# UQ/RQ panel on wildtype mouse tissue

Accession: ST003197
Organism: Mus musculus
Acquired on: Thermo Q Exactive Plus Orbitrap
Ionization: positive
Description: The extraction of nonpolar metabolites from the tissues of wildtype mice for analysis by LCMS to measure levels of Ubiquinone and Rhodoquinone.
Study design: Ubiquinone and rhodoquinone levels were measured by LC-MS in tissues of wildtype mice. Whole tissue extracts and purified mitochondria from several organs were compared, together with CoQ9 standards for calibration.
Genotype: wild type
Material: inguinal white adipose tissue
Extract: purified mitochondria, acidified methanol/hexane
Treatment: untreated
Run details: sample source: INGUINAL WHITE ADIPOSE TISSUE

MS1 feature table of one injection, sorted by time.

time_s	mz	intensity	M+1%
247	643.5	3.1e4	-
247	721.5	2.6e4	-
247	617.5	2.5e4	-
247	738.5	1.8e4	-
247	682.6	1.4e4	-
248	644.5	8.0e4	57
248	693.5	5.1e4	40
248	775.6	2.3e4	-
248	675.5	2.3e4	-
248	638.6	1.8e4	40
248	610.6	7.5e4	34
248	604.0	7.3e4	-
248	626.5	3.8e4	-
248	714.5	3.5e4	-
248	670.5	3.3e4	-
248	686.4	3.1e4	-
248	724.5	2.6e4	-
248	611.3	2.4e4	-
248	691.5	2.3e4	-
248	824.6	1.8e4	-
248	910.6	1.5e4	-
249	633.0	7.2e4	-
249	700.6	6.1e4	-
249	730.6	6.1e4	-
249	656.5	5.7e4	-
249	723.0	5.7e4	-
249	662.0	5.4e4	-
249	640.5	4.2e4	-
249	633.5	4.0e4	-
249	649.5	3.5e4	-
249	883.5	2.9e4	-
249	795.4	2.4e4	-
249	607.5	2.2e4	-
249	769.6	1.4e4	-
249	923.7	1.4e4	-
250	962.6	5.9e4	-
250	948.7	4.7e4	66
250	607.0	3.8e4	19
250	751.6	5.9e4	-
250	752.1	5.1e4	-
250	629.5	5.1e4	34
250	689.5	4.0e4	-
250	840.7	3.7e4	-
251	636.0	4.4e4	-
251	781.1	3.8e4	-
251	610.5	3.8e4	-
251	670.5	3.7e4	-
251	684.5	3.7e4	-
251	810.1	3.2e4	-
251	696.5	2.9e4	-
251	869.7	2.2e4	-
251	919.7	2.1e4	-
251	708.0	2.0e4	-
251	924.7	1.9e4	-
251	853.6	1.7e4	-
251	798.6	6.4e4	-
251	694.0	5.2e4	19
251	796.6	3.4e4	-
251	715.5	2.6e4	-
251	854.6	2.1e4	-
251	918.6	1.4e4	-
252	997.7	6.4e4	62
252	606.5	6.3e4	-
252	974.7	5.2e4	74
252	665.0	4.6e4	22
252	728.6	4.4e4	68
253	612.5	6.9e4	38
253	700.6	6.7e4	-
253	780.6	6.0e4	48
253	884.6	2.7e4	-
253	693.0	2.0e4	-
253	833.6	1.8e4	-
253	880.3	1.7e4	-
253	635.0	1.5e4	-
253	856.5	9.6e4	68
253	619.5	8.9e4	-
253	752.6	4.8e4	-
253	880.6	4.7e4	68
253	610.6	4.5e4	-
253	610.5	3.8e4	-
253	704.5	3.5e4	-
253	839.1	3.1e4	51
253	631.5	2.8e4	-
253	968.7	2.1e4	-
253	994.6	1.7e4	-
254	735.6	9.9e4	74
254	677.5	9.8e4	-
254	653.3	9.2e4	50
254	628.5	8.8e4	-
254	793.6	8.7e4	65
254	736.0	8.7e4	20
254	678.0	8.4e4	24
254	644.5	7.3e4	62
254	683.4	7.1e4	67
254	693.5	6.8e4	51
254	649.0	6.6e4	27
254	656.5	6.4e4	-
254	658.5	5.4e4	-
254	852.6	4.4e4	-
254	626.5	3.8e4	53
254	840.7	3.8e4	-
254	770.6	3.1e4	-
254	710.6	2.9e4	47
254	775.6	2.7e4	-
254	743.6	2.6e4	-
254	650.5	2.2e4	-
254	852.3	2.0e4	-
254	754.6	1.8e4	-
254	853.2	1.8e4	-
254	897.2	1.8e4	-
254	621.0	1.5e4	-
255	653.5	8.5e4	44
255	702.4	8.3e4	36
255	910.6	8.1e4	64
255	765.1	8.0e4	22
255	823.1	5.7e4	33
255	794.1	5.7e4	31
255	749.6	5.5e4	-
255	700.6	5.2e4	-
255	643.5	4.6e4	-
255	772.6	3.9e4	-
255	776.6	3.7e4	-
255	988.7	3.5e4	-
255	839.7	3.0e4	-
255	757.6	2.8e4	-
255	667.2	2.7e4	-
255	668.5	2.6e4	-
255	938.7	2.4e4	-
255	854.2	2.3e4	-
255	868.1	2.1e4	-
255	923.7	1.7e4	-
255	940.5	1.6e4	-
255	882.3	1.6e4	-
255	850.6	1.5e4	-
255	623.5	1.3e4	-
255	674.5	8.7e4	57
255	822.6	6.7e4	71
255	791.5	2.1e4	-
255	898.7	1.4e4	-
256	623.4	9.8e4	45
256	826.7	5.1e4	-
256	668.5	3.5e4	-
256	655.4	2.6e4	-
256	820.6	2.6e4	67
256	815.6	2.5e4	-
256	714.6	2.4e4	-
256	737.6	1.7e4	-
256	640.5	5.0e4	38
256	909.7	4.8e4	-
256	851.6	4.5e4	-
256	868.7	4.4e4	-
256	881.3	2.6e4	-
256	870.7	2.4e4	-
256	713.6	2.0e4	-
256	967.6	2.0e4	-
257	600.5	6.7e4	-
257	822.6	5.6e4	62
257	732.6	5.6e4	-
257	824.6	4.9e4	-
257	652.5	4.1e4	-
257	683.5	3.6e4	-
257	879.3	3.5e4	-
257	626.5	3.5e4	-
257	670.5	3.5e4	-
257	852.1	3.4e4	-
257	654.6	3.1e4	-
257	841.6	2.6e4	80
257	881.1	2.5e4	-
257	983.6	2.1e4	58
257	727.6	2.0e4	-
257	936.7	1.9e4	-
257	899.7	1.6e4	60
257	623.5	1.5e4	-
258	688.5	7.8e4	55
258	814.6	3.7e4	-
258	704.5	2.9e4	-
258	724.6	2.2e4	-
258	797.5	2.1e4	-
258	694.6	3.9e4	-
258	715.5	3.1e4	-
258	768.6	2.3e4	-
258	910.2	1.7e4	-
259	644.5	7.1e4	-
259	738.5	5.2e4	-
259	638.6	4.6e4	-
259	652.6	3.8e4	-
259	757.6	3.4e4	-
259	613.5	2.8e4	-
259	605.0	2.7e4	-
259	825.6	2.1e4	-
259	898.7	2.1e4	-
259	861.5	1.7e4	-
259	850.7	1.5e4	-
259	742.1	1.4e4	-
259	727.5	6.8e4	-
259	707.5	6.0e4	-
259	919.7	3.7e4	-
259	618.5	3.7e4	-
259	639.5	3.3e4	-
259	938.7	2.7e4	-
